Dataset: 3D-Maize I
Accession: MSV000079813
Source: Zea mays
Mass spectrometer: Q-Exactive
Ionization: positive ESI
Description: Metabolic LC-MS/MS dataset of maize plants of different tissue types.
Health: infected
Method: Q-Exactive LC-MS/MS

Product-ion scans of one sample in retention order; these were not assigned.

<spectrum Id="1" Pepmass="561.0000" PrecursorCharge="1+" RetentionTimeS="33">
<peak_mz>186.9915 205.0020 212.9737 223.0159 230.9814 248.9917 267.0022 342.9976 386.9868 404.9975</peak_mz>
<y>0.660 0.878 0.080 0.080 0.442 1.000 0.090 0.090 0.304 0.330</y>
</spectrum>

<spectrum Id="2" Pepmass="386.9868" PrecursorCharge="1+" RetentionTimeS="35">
<peak_mz>85.0294 105.0715 145.0519 155.0720 158.9987 163.0390 186.9914 205.0020 230.9813 248.9918</peak_mz>
<y>0.045 0.061 0.057 0.091 0.067 1.000 0.409 0.442 0.207 0.390</y>
</spectrum>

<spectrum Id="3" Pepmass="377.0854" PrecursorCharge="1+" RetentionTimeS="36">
<peak_mz>85.0295 147.0460 152.0720 163.0412 170.0834 185.0223 215.0556 231.0139 291.0808 309.0915</peak_mz>
<y>0.218 0.214 0.245 1.000 0.516 0.225 0.508 0.440 0.263 0.555</y>
</spectrum>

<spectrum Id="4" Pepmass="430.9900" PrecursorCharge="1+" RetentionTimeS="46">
<peak_mz>90.9489 104.9647 111.0455 122.9751 155.0725 170.9758 172.9922 173.0834 216.9824 217.1089</peak_mz>
<y>0.073 0.193 0.107 0.073 1.000 0.071 0.241 0.268 0.205 0.093</y>
</spectrum>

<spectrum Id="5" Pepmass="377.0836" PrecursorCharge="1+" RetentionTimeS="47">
<peak_mz>158.9989 163.0394 177.0099 185.0237 215.0562 231.0154 291.0756 309.0857 310.0951 351.1037</peak_mz>
<y>0.182 0.332 0.199 0.173 0.385 0.186 0.447 1.000 0.219 0.187</y>
</spectrum>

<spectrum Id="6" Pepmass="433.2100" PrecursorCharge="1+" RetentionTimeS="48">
<peak_mz>83.0505 111.0458 155.0703 156.0737 173.0812 191.1092 217.1071 237.1157 389.1868 433.2075</peak_mz>
<y>0.087 0.162 1.000 0.104 0.229 0.077 0.144 0.060 0.075 0.316</y>
</spectrum>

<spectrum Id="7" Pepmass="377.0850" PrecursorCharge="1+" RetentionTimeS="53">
<peak_mz>147.0459 163.0412 169.0278 185.0233 197.0442 215.0527 231.0151 291.0769 309.0890 359.0782</peak_mz>
<y>0.124 0.886 0.091 0.293 0.113 1.000 0.284 0.098 0.141 0.132</y>
</spectrum>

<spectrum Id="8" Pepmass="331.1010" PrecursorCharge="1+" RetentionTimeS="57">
<peak_mz>79.0556 81.0713 85.0290 97.0298 152.0705 153.0564 170.0837 194.0815 287.1102 331.0996</peak_mz>
<y>0.094 0.192 0.136 0.106 1.000 0.099 0.168 0.213 0.132 0.802</y>
</spectrum>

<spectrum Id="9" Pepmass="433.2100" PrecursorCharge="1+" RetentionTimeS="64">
<peak_mz>83.0506 111.0444 155.0703 156.0760 173.0809 191.1097 217.1071 219.1046 237.1122 433.2078</peak_mz>
<y>0.125 0.166 1.000 0.110 0.203 0.102 0.140 0.095 0.130 0.381</y>
</spectrum>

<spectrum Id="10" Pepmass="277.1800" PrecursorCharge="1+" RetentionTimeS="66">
<peak_mz>87.0447 149.0235 158.0836 163.0409 172.0969 173.1003</peak_mz>
<y>0.512 0.088 0.057 0.083 1.000 0.115</y>
</spectrum>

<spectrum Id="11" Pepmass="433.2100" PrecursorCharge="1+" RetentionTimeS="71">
<peak_mz>83.0506 111.0445 155.0703 156.0756 173.0809 191.1067 217.1072 219.1017 237.1122 433.2068</peak_mz>
<y>0.112 0.182 1.000 0.092 0.204 0.113 0.171 0.149 0.218 0.417</y>
</spectrum>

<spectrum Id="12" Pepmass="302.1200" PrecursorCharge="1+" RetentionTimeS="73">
<peak_mz>85.0298 95.0505 97.0300 112.0772 127.0404 140.0706 142.0864 182.0812 184.0997 206.0845</peak_mz>
<y>0.416 0.211 0.250 0.236 0.107 1.000 0.426 0.624 0.300 0.211</y>
</spectrum>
